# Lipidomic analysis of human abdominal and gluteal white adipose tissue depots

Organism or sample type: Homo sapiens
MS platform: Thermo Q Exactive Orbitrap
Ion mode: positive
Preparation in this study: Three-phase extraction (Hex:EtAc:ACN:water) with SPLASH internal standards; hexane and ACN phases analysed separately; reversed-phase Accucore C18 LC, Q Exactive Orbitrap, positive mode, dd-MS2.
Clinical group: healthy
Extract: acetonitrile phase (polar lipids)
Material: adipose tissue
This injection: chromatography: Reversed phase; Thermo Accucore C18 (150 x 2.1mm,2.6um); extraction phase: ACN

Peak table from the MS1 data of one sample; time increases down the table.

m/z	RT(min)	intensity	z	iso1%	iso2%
364.343	4.69	4.9e5	-	-	-
384.312	4.69	3.6e5	2	43	-
440.410	4.69	2.9e5	-	-	-
347.316	4.69	2.8e5	-	-	-
393.291	4.69	1.5e5	-	-	-
368.220	4.69	7.5e4	-	-	-
340.358	4.69	6.6e4	-	-	-
477.098	4.69	6.2e4	-	-	-
302.233	4.69	5.8e4	-	-	-
613.561	4.69	4.9e4	-	-	-
482.326	4.73	6.4e5	-	-	-
363.293	4.73	3.5e5	1	25	-
920.690	4.73	1.3e5	-	-	-
581.401	4.73	1.2e5	-	-	-
712.455	4.73	9.9e4	-	-	-
359.206	4.73	8.4e4	-	-	-
768.392	4.73	8.3e4	-	-	-
307.857	4.73	8.0e4	-	-	-
469.363	4.77	3.2e5	2	48	-
392.266	4.77	2.8e5	-	-	-
493.123	4.77	6.5e4	-	-	-
499.485	4.82	3.7e5	-	-	-
303.290	4.82	2.4e5	-	-	-
447.349	4.82	2.1e5	-	-	-
876.664	4.82	1.6e5	-	-	-
325.272	4.82	9.3e4	-	-	-
272.945	4.82	7.4e4	-	-	-
607.097	4.82	6.9e4	-	-	-
287.149	4.82	6.2e4	-	-	-
350.267	4.86	6.1e5	-	-	-
409.311	4.86	2.9e5	-	-	-
428.329	4.86	2.9e5	-	-	-
577.746	4.86	1.1e5	3	84	-
566.383	4.86	8.3e4	-	-	-
864.766	4.86	6.1e4	-	-	-
548.395	4.91	2.1e5	3	87	-
563.071	4.91	2.0e5	3	72	-
832.637	4.91	2.0e5	-	-	-
835.587	4.91	1.3e5	-	-	-
269.175	4.91	6.1e4	-	-	-
